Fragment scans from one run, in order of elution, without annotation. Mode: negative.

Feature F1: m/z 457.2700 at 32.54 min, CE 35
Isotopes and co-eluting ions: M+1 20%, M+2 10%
* 439.2881: 4%
* 438.2678: 15%
* 413.4592: 11%
* 412.3329: 10%
* 328.3477: 100%
* 310.1311: 13%
* 266.2698: 9%
* 229.2033: 6%
* 180.0446: 5%
* 145.0391: 5%

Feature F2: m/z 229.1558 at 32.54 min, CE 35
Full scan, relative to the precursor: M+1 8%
* 211.1461: 6%
* 185.1177: 100%
* 130.0044: 60%
* 115.0653: 2%

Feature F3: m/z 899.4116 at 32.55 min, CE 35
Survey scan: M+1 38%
* 883.4180: 80%
* 882.4155: 100%
* 866.4410: 17%
* 856.3990: 25%
* 593.3415: 16%
* 514.3924: 14%
* 513.3850: 70%
* 512.3499: 42%
* 495.3762: 36%
* 494.3876: 17%

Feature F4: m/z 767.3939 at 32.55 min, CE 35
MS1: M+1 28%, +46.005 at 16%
* 749.3917: 100%
* 748.5512: 28%
* 737.4109: 11%
* 723.5131: 10%
* 705.4110: 34%
* 680.4828: 35%
* 551.4985: 15%
* 533.3310: 16%
* 489.4621: 9%
* 423.3096: 15%

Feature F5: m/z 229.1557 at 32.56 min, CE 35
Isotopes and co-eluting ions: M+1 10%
* 211.1682: 4%
* 185.1187: 100%
* 130.0016: 56%
* 114.9695: 3%

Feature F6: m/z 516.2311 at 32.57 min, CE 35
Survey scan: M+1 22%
* 498.2776: 100%
* 486.4063: 12%
* 472.3945: 2%
* 468.3781: 4%
* 385.1990: 18%
* 367.2272: 3%
* 355.2673: 2%
* 287.1536: 5%
* 257.1270: 4%
* 210.1359: 2%

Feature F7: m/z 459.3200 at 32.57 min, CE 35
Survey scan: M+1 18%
* 441.2741: 48%
* 429.3560: 6%
* 415.3322: 100%
* 414.3101: 35%
* 397.3539: 6%
* 358.2440: 6%
* 330.2896: 21%
* 329.2292: 15%
* 328.2082: 9%
* 229.2224: 76%

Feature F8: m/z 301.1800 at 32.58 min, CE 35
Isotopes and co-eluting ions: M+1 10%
* 257.1457: 100%

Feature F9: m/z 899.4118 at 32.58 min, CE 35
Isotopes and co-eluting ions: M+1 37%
* 883.4180: 76%
* 882.4074: 100%
* 866.3609: 18%
* 856.3974: 26%
* 593.3423: 17%
* 514.3784: 14%
* 513.3575: 67%
* 512.3702: 41%
* 495.3750: 30%
* 494.4268: 21%

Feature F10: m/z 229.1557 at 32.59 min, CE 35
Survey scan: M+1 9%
* 211.1922: 3%
* 185.1343: 100%
* 130.1370: 56%
* 115.0687: 3%
* 114.0419: 1%

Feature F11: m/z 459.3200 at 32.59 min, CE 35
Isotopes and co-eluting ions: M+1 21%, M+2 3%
* 441.4043: 40%
* 428.3495: 23%
* 415.4235: 53%
* 414.3295: 100%
* 386.7018: 9%
* 358.1523: 8%
* 357.3060: 13%
* 330.3147: 15%
* 329.3897: 68%
* 229.2104: 13%

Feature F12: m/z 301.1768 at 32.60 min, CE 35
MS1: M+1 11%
* 257.1566: 100%

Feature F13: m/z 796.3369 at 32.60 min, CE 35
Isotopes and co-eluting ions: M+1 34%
* 778.3904: 100%
* 766.5432: 1%
* 760.3124: 3%
* 752.4638: 3%
* 681.4943: 4%
* 680.6304: 1%
* 547.2741: 1%

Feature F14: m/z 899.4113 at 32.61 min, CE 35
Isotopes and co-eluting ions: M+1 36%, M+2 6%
* 884.4405: 23%
* 883.4136: 100%
* 882.4131: 76%
* 857.3867: 17%
* 856.3825: 25%
* 514.4518: 18%
* 513.3732: 67%
* 512.3666: 46%
* 495.3616: 36%
* 494.4427: 20%

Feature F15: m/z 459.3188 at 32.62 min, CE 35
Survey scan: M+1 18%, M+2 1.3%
* 442.3174: 17%
* 441.3441: 28%
* 428.4859: 34%
* 416.3864: 12%
* 415.3639: 64%
* 414.2882: 88%
* 358.1939: 12%
* 330.3738: 38%
* 329.3422: 100%
* 328.2467: 38%

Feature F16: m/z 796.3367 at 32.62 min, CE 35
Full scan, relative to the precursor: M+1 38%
* 778.3662: 100%
* 774.3297: 1%
* 766.5867: 2%
* 765.8916: 2%
* 760.2621: 2%
* 751.7092: 2%
* 734.4150: 2%
* 681.4560: 3%
* 659.4192: 2%
* 547.3090: 2%

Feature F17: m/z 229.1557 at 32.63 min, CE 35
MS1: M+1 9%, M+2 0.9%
* 212.1625: 3%
* 186.1074: 100%
* 185.0939: 11%
* 130.9736: 32%
* 130.0079: 28%
* 116.0057: 1%
* 114.9835: 2%

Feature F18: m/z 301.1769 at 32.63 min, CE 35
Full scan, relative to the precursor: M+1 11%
* 257.1208: 100%
* 229.2160: 1%
* 185.1185: 1%

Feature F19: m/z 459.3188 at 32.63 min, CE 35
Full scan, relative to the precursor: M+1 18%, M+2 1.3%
* 442.3433: 82%
* 441.2666: 67%
* 416.2948: 49%
* 415.3330: 100%
* 414.4661: 16%
* 330.3182: 51%
* 329.3147: 23%
* 328.3432: 18%
* 241.2715: 14%
* 229.1746: 89%

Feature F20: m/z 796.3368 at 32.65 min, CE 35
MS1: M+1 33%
* 779.0284: 1%
* 778.3157: 100%
* 760.4261: 2%
* 734.4648: 2%
* 681.4842: 3%
* 659.3813: 2%

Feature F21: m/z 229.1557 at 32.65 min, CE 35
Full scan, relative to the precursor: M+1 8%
* 212.1831: 3%
* 186.1109: 100%
* 185.1033: 11%
* 130.9999: 34%
* 129.9834: 29%
* 115.9948: 2%
* 114.8624: 3%

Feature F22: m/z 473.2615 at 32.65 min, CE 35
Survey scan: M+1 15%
* 455.2637: 88%
* 454.3019: 100%
* 429.3416: 30%
* 428.3929: 9%
* 411.3134: 37%
* 372.3732: 41%
* 243.2464: 5%
* 229.1558: 14%
* 223.1620: 12%
* 184.9839: 11%

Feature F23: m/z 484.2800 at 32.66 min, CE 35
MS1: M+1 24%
* 466.3978: 17%
* 454.3180: 2%
* 440.3178: 100%
* 369.1924: 3%
* 355.3486: 6%
* 351.2662: 2%
* 338.2437: 2%
* 256.1216: 3%
* 238.1637: 3%
* 227.2370: 5%

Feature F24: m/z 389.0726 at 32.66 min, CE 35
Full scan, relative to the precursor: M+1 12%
* 371.0929: 28%
* 370.3666: 12%
* 345.2685: 5%
* 242.1209: 3%
* 241.1661: 13%
* 209.0025: 6%
* 191.0594: 100%
* 173.0540: 8%
* 146.9100: 8%
* 129.0487: 4%

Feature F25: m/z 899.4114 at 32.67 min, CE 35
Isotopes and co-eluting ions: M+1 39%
* 882.4858: 36%
* 881.4012: 100%
* 880.7677: 12%
* 865.4119: 13%
* 855.3368: 30%
* 837.3916: 14%
* 592.4070: 23%
* 512.3243: 95%
* 494.3644: 51%
* 383.3714: 12%

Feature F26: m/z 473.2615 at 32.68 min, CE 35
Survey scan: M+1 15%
* 455.2536: 61%
* 454.3157: 100%
* 429.3451: 22%
* 428.5022: 13%
* 411.3374: 35%
* 372.2757: 41%
* 243.1463: 4%
* 228.9919: 15%
* 223.0536: 10%
* 185.1132: 9%

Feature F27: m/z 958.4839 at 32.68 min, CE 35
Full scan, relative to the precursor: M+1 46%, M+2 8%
* 941.4986: 50%
* 940.4128: 17%
* 939.4538: 16%
* 913.4594: 8%
* 895.3500: 6%
* 809.4766: 60%
* 712.5178: 100%
* 598.4940: 19%
* 470.3623: 15%
* 466.3209: 12%

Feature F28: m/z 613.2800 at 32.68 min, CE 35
* 595.3552: 100%
* 594.4726: 18%
* 583.4852: 2%
* 577.4319: 8%
* 569.3878: 7%
* 568.4164: 4%
* 533.3790: 2%
* 484.3690: 4%
* 466.3936: 17%
* 355.3925: 3%

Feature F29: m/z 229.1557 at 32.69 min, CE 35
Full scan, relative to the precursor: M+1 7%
* 212.1475: 3%
* 186.1411: 100%
* 185.1205: 11%
* 130.9649: 36%
* 130.0209: 29%
* 116.1086: 1%
* 115.0021: 2%

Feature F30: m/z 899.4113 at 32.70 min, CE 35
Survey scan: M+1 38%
* 882.4604: 40%
* 881.3726: 100%
* 865.4706: 10%
* 855.5765: 22%
* 837.3290: 11%
* 785.5110: 8%
* 592.3730: 25%
* 512.3438: 95%
* 494.3398: 44%
* 383.3522: 10%

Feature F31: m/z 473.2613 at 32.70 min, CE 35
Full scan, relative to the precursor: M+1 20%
* 455.2973: 73%
* 454.2866: 100%
* 429.2898: 35%
* 428.3179: 7%
* 411.2813: 55%
* 372.3026: 56%
* 243.0606: 6%
* 229.1577: 19%
* 223.0685: 15%
* 185.0429: 12%

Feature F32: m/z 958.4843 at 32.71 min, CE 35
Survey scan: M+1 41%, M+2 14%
* 941.5229: 48%
* 940.4843: 17%
* 939.4392: 12%
* 913.5891: 7%
* 895.3297: 7%
* 809.4199: 53%
* 712.4062: 100%
* 598.4706: 20%
* 470.3270: 16%
* 466.4551: 11%

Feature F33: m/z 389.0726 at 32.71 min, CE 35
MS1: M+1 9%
* 371.0908: 42%
* 370.1493: 21%
* 352.2437: 12%
* 260.1083: 7%
* 259.1077: 6%
* 242.1051: 7%
* 241.1877: 32%
* 190.9581: 100%
* 172.9962: 7%
* 146.9969: 7%

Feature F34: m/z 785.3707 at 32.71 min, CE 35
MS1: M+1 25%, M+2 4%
* 767.3554: 100%
* 754.4927: 4%
* 750.4346: 2%
* 741.5013: 6%
* 592.2801: 20%
* 522.3460: 4%
* 512.4360: 29%
* 495.4193: 6%
* 494.3485: 41%
* 383.3528: 5%

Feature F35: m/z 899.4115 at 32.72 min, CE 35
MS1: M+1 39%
* 882.4407: 29%
* 881.3660: 100%
* 865.4279: 10%
* 864.4599: 8%
* 855.5721: 21%
* 837.4780: 11%
* 592.3716: 21%
* 512.3456: 82%
* 494.3584: 48%
* 383.3426: 11%

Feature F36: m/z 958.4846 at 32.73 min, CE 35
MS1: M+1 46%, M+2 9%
* 941.4703: 40%
* 940.6098: 19%
* 939.4356: 11%
* 913.4708: 11%
* 895.3416: 6%
* 809.3850: 56%
* 712.4628: 100%
* 598.4504: 16%
* 470.3577: 18%
* 466.3221: 13%

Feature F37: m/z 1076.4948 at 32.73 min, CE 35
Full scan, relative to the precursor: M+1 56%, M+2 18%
* 1058.4734: 100%
* 1040.4999: 7%
* 1032.5077: 6%
* 1031.4082: 2%
* 1014.4948: 19%
* 996.4121: 5%
* 812.3744: 3%
* 653.4772: 7%
* 609.2274: 2%
* 573.4886: 2%

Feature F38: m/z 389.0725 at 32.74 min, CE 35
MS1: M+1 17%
* 371.1178: 36%
* 370.4267: 10%
* 345.2838: 5%
* 260.1551: 6%
* 241.1319: 19%
* 209.0842: 6%
* 191.0488: 100%
* 172.9958: 7%
* 147.0014: 8%
* 127.9627: 5%

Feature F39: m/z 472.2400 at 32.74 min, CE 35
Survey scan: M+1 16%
* 454.3073: 100%
* 442.3594: 2%
* 436.3792: 1%
* 428.3918: 3%
* 410.4157: 1%
* 355.2221: 2%
* 298.1931: 2%
* 286.2568: 1%
* 230.0747: 1%
* 185.1090: 1%

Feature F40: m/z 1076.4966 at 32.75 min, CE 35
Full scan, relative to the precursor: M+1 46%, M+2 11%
* 1058.4056: 100%
* 1040.3538: 5%
* 1032.7402: 2%
* 1032.1383: 2%
* 1014.4490: 22%
* 996.2889: 5%
* 829.3417: 2%
* 697.3386: 4%
* 653.4268: 5%
* 573.2987: 5%

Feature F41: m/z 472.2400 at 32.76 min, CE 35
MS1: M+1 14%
* 454.2990: 100%
* 442.4128: 2%
* 430.4174: 1%
* 428.3355: 4%
* 410.4275: 2%
* 355.2599: 1%
* 298.1680: 1%
* 286.3424: 1%
* 230.2455: 1%

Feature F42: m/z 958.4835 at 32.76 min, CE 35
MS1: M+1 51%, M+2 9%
* 942.5046: 36%
* 941.3915: 66%
* 810.4330: 35%
* 809.4260: 56%
* 713.4814: 62%
* 712.4622: 100%
* 599.4749: 9%
* 598.4268: 17%
* 470.3671: 19%
* 466.3447: 12%

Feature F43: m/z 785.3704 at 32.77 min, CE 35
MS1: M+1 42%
* 767.4377: 100%
* 766.7764: 19%
* 754.3783: 4%
* 741.6714: 4%
* 741.0579: 4%
* 592.2712: 27%
* 512.3811: 38%
* 495.4133: 5%
* 494.3009: 54%
* 383.3383: 6%

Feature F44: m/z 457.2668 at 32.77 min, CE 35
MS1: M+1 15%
* 440.3717: 1%
* 439.3392: 2%
* 428.3627: 1%
* 414.2976: 6%
* 413.3713: 9%
* 329.2751: 16%
* 328.2726: 100%
* 230.1680: 1%
* 229.1872: 7%
* 146.0478: 2%

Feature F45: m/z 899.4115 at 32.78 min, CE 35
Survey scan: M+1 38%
* 883.3929: 15%
* 882.4468: 81%
* 881.4119: 100%
* 865.4129: 16%
* 855.4567: 21%
* 592.3099: 22%
* 513.4359: 26%
* 512.3808: 100%
* 495.3409: 20%
* 494.4155: 48%

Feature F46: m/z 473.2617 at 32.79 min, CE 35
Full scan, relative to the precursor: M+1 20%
* 456.3192: 30%
* 455.3123: 66%
* 430.3871: 22%
* 429.2689: 68%
* 412.3718: 31%
* 411.2997: 76%
* 373.3628: 26%
* 372.3324: 100%
* 229.1001: 52%
* 223.1330: 30%

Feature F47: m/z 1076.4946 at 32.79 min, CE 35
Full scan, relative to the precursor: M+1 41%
* 1059.5254: 3%
* 1058.3994: 100%
* 1040.3347: 4%
* 1032.5288: 10%
* 1031.8735: 3%
* 1014.5736: 18%
* 1013.8392: 3%
* 996.4325: 9%
* 671.5297: 5%
* 653.3250: 7%

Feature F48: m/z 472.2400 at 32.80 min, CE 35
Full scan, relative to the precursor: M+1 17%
* 454.2983: 100%
* 442.3744: 2%
* 437.3611: 1%
* 436.2549: 2%
* 428.3439: 3%
* 410.3585: 2%
* 298.2601: 2%
* 286.2651: 1%
* 185.0980: 1%
* 173.0768: 1%

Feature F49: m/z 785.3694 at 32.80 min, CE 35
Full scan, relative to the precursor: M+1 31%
* 767.3869: 100%
* 766.7016: 15%
* 741.5372: 7%
* 696.4037: 2%
* 610.4062: 2%
* 592.3214: 26%
* 512.3314: 37%
* 495.3938: 7%
* 494.3486: 59%
* 383.3102: 7%

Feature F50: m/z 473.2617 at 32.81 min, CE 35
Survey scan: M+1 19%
* 456.3487: 51%
* 455.3230: 57%
* 430.2950: 49%
* 429.3022: 56%
* 412.4198: 86%
* 411.3235: 84%
* 373.3897: 73%
* 372.3044: 100%
* 229.0747: 56%
* 223.0860: 37%

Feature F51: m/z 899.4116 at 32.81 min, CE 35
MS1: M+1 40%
* 883.4991: 18%
* 882.4279: 90%
* 881.4321: 100%
* 865.4079: 16%
* 855.4192: 26%
* 592.2559: 21%
* 513.4505: 27%
* 512.3532: 99%
* 495.3536: 20%
* 494.3602: 48%

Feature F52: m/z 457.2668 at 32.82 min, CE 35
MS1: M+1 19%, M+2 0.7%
* 440.2890: 1%
* 439.2253: 1%
* 414.4380: 5%
* 413.3127: 9%
* 329.3416: 17%
* 328.3034: 100%
* 229.1714: 7%
* 145.9771: 2%
* 128.0651: 1%

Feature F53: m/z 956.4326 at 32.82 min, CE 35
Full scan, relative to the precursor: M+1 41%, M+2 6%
* 939.4605: 61%
* 938.4062: 82%
* 921.4382: 10%
* 912.4372: 100%
* 895.3465: 21%
* 894.4237: 89%
* 877.4901: 12%
* 710.3747: 15%
* 666.4303: 20%
* 648.3365: 14%

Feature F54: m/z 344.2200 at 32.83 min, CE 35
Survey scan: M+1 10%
* 326.1015: 2%
* 314.2157: 5%
* 300.2428: 100%
* 282.2498: 1%
* 257.2596: 2%
* 256.2747: 1%
* 243.2358: 8%

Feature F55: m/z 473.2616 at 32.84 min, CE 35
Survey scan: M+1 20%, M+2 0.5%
* 456.3515: 73%
* 430.4152: 78%
* 429.3119: 24%
* 412.2658: 96%
* 411.3226: 32%
* 373.2834: 100%
* 372.2911: 43%
* 229.0833: 47%
* 223.0710: 23%
* 185.0108: 27%

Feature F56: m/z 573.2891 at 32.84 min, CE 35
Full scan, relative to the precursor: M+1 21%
* 563.7361: 1%
* 555.3174: 100%
* 529.3467: 3%
* 528.3686: 1%
* 511.3185: 5%
* 481.2463: 2%
* 454.3444: 1%

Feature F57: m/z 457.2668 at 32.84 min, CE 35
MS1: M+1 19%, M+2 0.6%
* 439.3455: 1%
* 414.4292: 4%
* 413.3807: 8%
* 329.3508: 17%
* 328.2803: 100%
* 229.1725: 7%
* 146.0297: 2%

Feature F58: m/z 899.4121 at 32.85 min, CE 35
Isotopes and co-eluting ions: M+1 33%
* 883.4109: 17%
* 882.4249: 94%
* 881.4250: 97%
* 856.5380: 16%
* 855.2988: 22%
* 592.3398: 20%
* 513.3392: 31%
* 512.3638: 100%
* 495.3945: 25%
* 494.3940: 42%

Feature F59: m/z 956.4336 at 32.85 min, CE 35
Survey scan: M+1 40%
* 939.4036: 49%
* 938.4980: 57%
* 937.8657: 20%
* 912.3885: 100%
* 895.4047: 20%
* 894.3690: 85%
* 710.3583: 11%
* 666.4528: 16%
* 648.3539: 13%
* 520.3872: 11%

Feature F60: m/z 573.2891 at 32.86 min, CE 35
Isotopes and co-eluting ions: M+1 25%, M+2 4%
* 563.7156: 1%
* 555.3052: 100%
* 529.3586: 2%
* 528.3840: 1%
* 511.2820: 5%
* 481.3271: 2%

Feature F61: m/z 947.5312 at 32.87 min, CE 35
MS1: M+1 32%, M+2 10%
* 930.5774: 7%
* 929.4238: 100%
* 928.4371: 67%
* 911.4435: 9%
* 903.5737: 10%
* 902.5320: 6%
* 885.5291: 5%
* 832.3904: 10%
* 831.3162: 5%
* 785.5622: 5%

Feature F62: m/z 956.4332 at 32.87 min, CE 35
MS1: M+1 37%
* 939.4128: 59%
* 938.4433: 60%
* 922.4068: 14%
* 912.4756: 100%
* 895.4467: 21%
* 894.3976: 95%
* 710.3027: 15%
* 666.5193: 16%
* 648.3591: 18%
* 520.3000: 15%

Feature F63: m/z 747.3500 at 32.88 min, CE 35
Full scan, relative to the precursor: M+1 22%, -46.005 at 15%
* 731.5824: 7%
* 730.5295: 4%
* 729.5058: 100%
* 728.5327: 4%
* 718.4586: 13%
* 712.3245: 5%
* 703.4664: 5%
* 685.3816: 7%
* 642.6773: 3%
* 470.3629: 3%

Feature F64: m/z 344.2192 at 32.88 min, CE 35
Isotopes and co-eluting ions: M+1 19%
* 326.1480: 1%
* 314.3010: 12%
* 300.2037: 100%
* 257.2709: 4%
* 243.1036: 11%
* 225.1554: 2%

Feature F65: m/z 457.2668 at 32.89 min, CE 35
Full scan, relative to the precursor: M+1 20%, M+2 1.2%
* 438.2731: 2%
* 413.4125: 10%
* 412.3515: 2%
* 328.2647: 100%
* 229.2153: 7%
* 227.1856: 2%
* 146.0474: 2%

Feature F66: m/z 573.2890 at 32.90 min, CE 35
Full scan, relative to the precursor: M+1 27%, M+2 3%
* 555.3159: 100%
* 529.4544: 3%
* 528.3929: 1%
* 511.3459: 4%
* 481.2891: 2%
* 437.3853: 1%

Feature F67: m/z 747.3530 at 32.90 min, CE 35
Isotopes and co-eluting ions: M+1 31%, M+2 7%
* 731.3273: 4%
* 730.5359: 7%
* 729.3798: 100%
* 718.4675: 3%
* 717.5189: 2%
* 712.3881: 4%
* 711.4891: 2%
* 706.2673: 2%
* 703.3914: 7%
* 642.2853: 2%

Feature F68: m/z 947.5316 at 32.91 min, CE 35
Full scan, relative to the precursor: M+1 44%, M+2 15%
* 930.4086: 8%
* 929.4324: 100%
* 928.4731: 38%
* 917.4171: 5%
* 916.4466: 4%
* 911.3204: 9%
* 903.4557: 8%
* 902.4358: 3%
* 785.3532: 4%
* 744.3260: 7%

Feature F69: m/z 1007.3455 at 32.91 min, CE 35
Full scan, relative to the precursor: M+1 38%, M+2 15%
* 989.4355: 75%
* 988.3787: 44%
* 963.5811: 21%
* 962.4335: 100%
* 918.6053: 17%
* 889.1659: 10%
* 829.3600: 18%
* 815.6085: 12%
* 791.6407: 18%
* 483.3002: 41%

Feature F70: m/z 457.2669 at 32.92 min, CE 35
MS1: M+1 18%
* 439.3457: 2%
* 438.2797: 2%
* 413.3308: 8%
* 412.2663: 3%
* 328.2529: 100%
* 229.1380: 6%
* 146.0265: 2%
* 127.9629: 1%

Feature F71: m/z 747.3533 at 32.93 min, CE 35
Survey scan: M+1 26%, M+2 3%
* 730.4634: 2%
* 729.3666: 100%
* 718.7165: 1%
* 717.5410: 1%
* 712.4595: 3%
* 703.3884: 3%
* 685.4011: 3%
* 399.3385: 2%

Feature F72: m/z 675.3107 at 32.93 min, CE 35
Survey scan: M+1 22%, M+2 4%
* 665.5815: 7%
* 657.3736: 57%
* 656.3613: 33%
* 645.3979: 100%
* 639.3392: 5%
* 631.5200: 7%
* 627.3735: 24%
* 457.2704: 9%
* 427.3225: 5%
* 388.3246: 27%

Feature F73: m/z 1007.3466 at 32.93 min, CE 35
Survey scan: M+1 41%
* 989.5015: 77%
* 988.3527: 46%
* 976.7415: 11%
* 963.6218: 26%
* 962.5537: 100%
* 944.6154: 11%
* 807.5137: 8%
* 787.2362: 13%
* 602.2123: 12%
* 483.2431: 40%

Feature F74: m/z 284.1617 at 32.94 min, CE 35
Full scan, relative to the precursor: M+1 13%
* 266.1028: 3%
* 240.1849: 18%
* 227.1262: 64%
* 183.1562: 15%
* 153.9606: 2%
* 153.0902: 4%
* 129.9836: 100%
* 127.0298: 2%
* 114.0713: 1%

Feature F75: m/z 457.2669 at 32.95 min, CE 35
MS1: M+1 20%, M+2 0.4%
* 439.3307: 2%
* 438.2332: 2%
* 413.3590: 13%
* 412.3229: 2%
* 328.2733: 100%
* 310.2590: 1%
* 229.2671: 6%
* 227.1935: 1%
* 146.0618: 2%
* 127.9360: 1%

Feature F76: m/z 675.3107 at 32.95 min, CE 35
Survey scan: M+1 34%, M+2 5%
* 665.3577: 5%
* 657.3578: 47%
* 656.3939: 34%
* 645.3937: 100%
* 639.4283: 5%
* 631.4236: 4%
* 627.3834: 18%
* 499.3286: 5%
* 457.3433: 9%
* 388.2723: 28%

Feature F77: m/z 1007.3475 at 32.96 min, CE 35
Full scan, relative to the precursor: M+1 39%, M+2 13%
* 989.4065: 100%
* 988.4592: 53%
* 976.6235: 19%
* 963.4999: 48%
* 962.4758: 93%
* 829.2815: 27%
* 769.2971: 44%
* 727.1229: 18%
* 603.0082: 19%
* 483.2075: 89%

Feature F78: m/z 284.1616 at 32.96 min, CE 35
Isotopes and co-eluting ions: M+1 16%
* 266.2576: 2%
* 248.1852: 1%
* 240.2084: 16%
* 227.0911: 57%
* 183.1591: 14%
* 153.8362: 1%
* 153.1306: 3%
* 130.0100: 100%
* 127.1008: 2%

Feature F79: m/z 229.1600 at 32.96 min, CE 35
* 211.0658: 25%
* 185.1043: 100%
* 167.0973: 1%
* 145.0619: 4%
* 130.0779: 54%
* 127.0201: 6%
* 115.0594: 2%

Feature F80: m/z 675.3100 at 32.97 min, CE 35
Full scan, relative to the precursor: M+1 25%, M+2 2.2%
* 657.3353: 43%
* 656.3987: 37%
* 645.3601: 100%
* 639.3586: 3%
* 631.4313: 4%
* 627.4225: 17%
* 499.1645: 4%
* 457.2886: 8%
* 427.2810: 4%
* 388.2991: 28%

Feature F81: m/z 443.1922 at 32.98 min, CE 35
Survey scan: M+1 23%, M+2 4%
* 425.3253: 30%
* 424.1411: 17%
* 412.3232: 26%
* 399.3452: 29%
* 398.3358: 39%
* 328.2921: 23%
* 327.3262: 55%
* 325.2468: 27%
* 314.3502: 100%
* 197.1425: 46%

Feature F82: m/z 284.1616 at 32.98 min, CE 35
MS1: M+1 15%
* 266.1532: 3%
* 240.2634: 15%
* 227.1111: 58%
* 183.1831: 12%
* 153.9950: 2%
* 153.0962: 4%
* 129.9912: 100%
* 127.0782: 2%
* 114.0134: 1%

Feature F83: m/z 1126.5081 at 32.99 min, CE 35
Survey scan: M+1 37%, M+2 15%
* 1108.4526: 75%
* 1107.5227: 100%
* 1090.4290: 15%
* 1082.5411: 5%
* 1081.5007: 8%
* 796.3477: 4%
* 795.3316: 10%
* 681.4198: 5%
* 584.2651: 5%
* 567.2659: 11%

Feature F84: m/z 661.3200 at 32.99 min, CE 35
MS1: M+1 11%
* 644.4681: 2%
* 643.3620: 49%
* 642.3912: 100%
* 626.4362: 3%
* 625.3873: 10%
* 624.3629: 2%
* 616.4264: 2%
* 599.4753: 2%
* 598.4011: 3%
* 545.3648: 2%

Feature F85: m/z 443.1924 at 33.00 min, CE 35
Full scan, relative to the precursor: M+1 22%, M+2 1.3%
* 425.2811: 31%
* 412.3012: 14%
* 399.4120: 22%
* 398.3514: 28%
* 328.4065: 34%
* 327.2901: 46%
* 325.2189: 17%
* 314.2244: 100%
* 237.2323: 17%
* 197.2289: 28%

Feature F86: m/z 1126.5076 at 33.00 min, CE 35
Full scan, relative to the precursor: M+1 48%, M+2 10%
* 1108.4534: 70%
* 1107.4520: 100%
* 1090.3740: 12%
* 1089.5962: 4%
* 1081.5372: 9%
* 796.4670: 5%
* 795.3544: 9%
* 681.3516: 5%
* 584.3214: 5%
* 567.4507: 4%

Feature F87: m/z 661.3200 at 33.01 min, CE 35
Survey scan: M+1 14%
* 644.3838: 3%
* 643.3533: 54%
* 642.3912: 100%
* 626.3616: 4%
* 625.3547: 8%
* 624.3519: 3%
* 617.4432: 2%
* 616.3545: 3%
* 599.3578: 2%
* 598.3951: 3%

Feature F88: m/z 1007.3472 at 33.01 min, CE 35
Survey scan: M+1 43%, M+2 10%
* 990.4041: 100%
* 989.4778: 38%
* 978.6329: 17%
* 971.2861: 13%
* 964.6165: 17%
* 963.5161: 43%
* 848.3768: 14%
* 830.2772: 12%
* 484.2470: 24%
* 483.1083: 22%

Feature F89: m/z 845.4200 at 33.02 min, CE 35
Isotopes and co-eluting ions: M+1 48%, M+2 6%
* 827.5456: 100%
* 826.5567: 15%
* 810.4260: 1%
* 809.4307: 3%
* 801.4659: 1%
* 800.4858: 2%
* 569.3115: 3%

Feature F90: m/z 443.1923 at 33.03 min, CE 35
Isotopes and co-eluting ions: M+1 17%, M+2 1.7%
* 425.2209: 26%
* 424.4181: 13%
* 398.4078: 19%
* 328.3632: 37%
* 327.2584: 42%
* 325.2595: 16%
* 314.2748: 100%
* 243.2075: 12%
* 237.1165: 17%
* 197.1654: 17%

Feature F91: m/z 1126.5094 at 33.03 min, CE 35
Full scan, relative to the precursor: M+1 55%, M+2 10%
* 1108.4517: 79%
* 1107.4993: 100%
* 1090.4152: 14%
* 1082.5734: 3%
* 1081.4812: 7%
* 796.3846: 3%
* 795.4055: 10%
* 681.2681: 5%
* 584.3744: 8%
* 567.3669: 6%

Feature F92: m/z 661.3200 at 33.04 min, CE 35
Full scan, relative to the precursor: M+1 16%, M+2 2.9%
* 644.3256: 3%
* 643.3625: 48%
* 642.3445: 100%
* 626.3863: 3%
* 625.3389: 8%
* 624.2758: 4%
* 617.3807: 3%
* 616.4926: 3%
* 598.5185: 3%
* 516.4426: 3%

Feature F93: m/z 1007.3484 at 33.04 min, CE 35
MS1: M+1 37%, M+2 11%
* 990.5359: 89%
* 989.4651: 100%
* 977.4578: 18%
* 964.5260: 24%
* 963.5516: 46%
* 962.8845: 17%
* 946.5813: 22%
* 770.4296: 16%
* 484.3261: 38%
* 483.4330: 48%

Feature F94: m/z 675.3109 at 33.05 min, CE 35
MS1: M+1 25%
* 658.3340: 22%
* 657.3566: 51%
* 646.4058: 45%
* 645.4108: 100%
* 628.3754: 8%
* 627.3784: 20%
* 499.3006: 6%
* 457.2965: 12%
* 389.2868: 12%
* 388.3008: 39%

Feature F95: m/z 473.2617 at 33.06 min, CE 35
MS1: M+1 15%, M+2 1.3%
* 455.3152: 84%
* 454.3175: 88%
* 429.3857: 61%
* 428.4018: 14%
* 411.2988: 91%
* 372.2907: 100%
* 243.1951: 13%
* 229.1375: 42%
* 223.1732: 31%
* 185.0193: 26%

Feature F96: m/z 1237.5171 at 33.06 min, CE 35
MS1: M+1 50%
* 1219.4160: 100%
* 1201.4546: 10%
* 1193.4299: 10%
* 1175.4060: 17%
* 1157.4778: 4%
* 1066.3989: 17%
* 1048.4011: 25%
* 1004.4286: 5%
* 934.4783: 10%
* 854.4031: 5%

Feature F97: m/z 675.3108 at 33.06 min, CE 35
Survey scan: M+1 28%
* 658.2989: 22%
* 657.3572: 43%
* 646.3932: 46%
* 645.4147: 100%
* 628.4407: 9%
* 627.3386: 21%
* 499.3110: 6%
* 457.3262: 12%
* 389.2966: 12%
* 388.3056: 35%

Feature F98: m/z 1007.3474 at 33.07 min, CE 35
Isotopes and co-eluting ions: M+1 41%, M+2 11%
* 990.2534: 100%
* 978.6824: 9%
* 964.5688: 12%
* 963.5197: 17%
* 946.0441: 9%
* 830.3887: 11%
* 788.2783: 14%
* 525.0834: 10%
* 484.2969: 14%
* 483.2096: 29%

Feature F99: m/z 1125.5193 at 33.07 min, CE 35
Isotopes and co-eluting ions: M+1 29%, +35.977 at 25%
* 1107.4390: 100%
* 1094.5967: 4%
* 1090.4082: 5%
* 1089.4341: 4%
* 1081.6191: 4%
* 795.4109: 5%
* 744.2747: 2%
* 681.3077: 5%
* 584.3069: 5%
* 567.2985: 3%

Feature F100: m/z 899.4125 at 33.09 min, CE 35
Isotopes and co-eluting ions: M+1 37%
* 882.3931: 31%
* 881.3811: 100%
* 865.3415: 10%
* 855.5734: 21%
* 837.4063: 11%
* 785.4649: 10%
* 592.3269: 20%
* 512.4391: 82%
* 494.3658: 42%
* 383.4086: 9%

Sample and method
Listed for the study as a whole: food metagenome, blank sample
Instrument: LTQ-FT (Thermo Fisher Scientific)
Sample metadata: organism: food metagenome; food: Natto
Dataset: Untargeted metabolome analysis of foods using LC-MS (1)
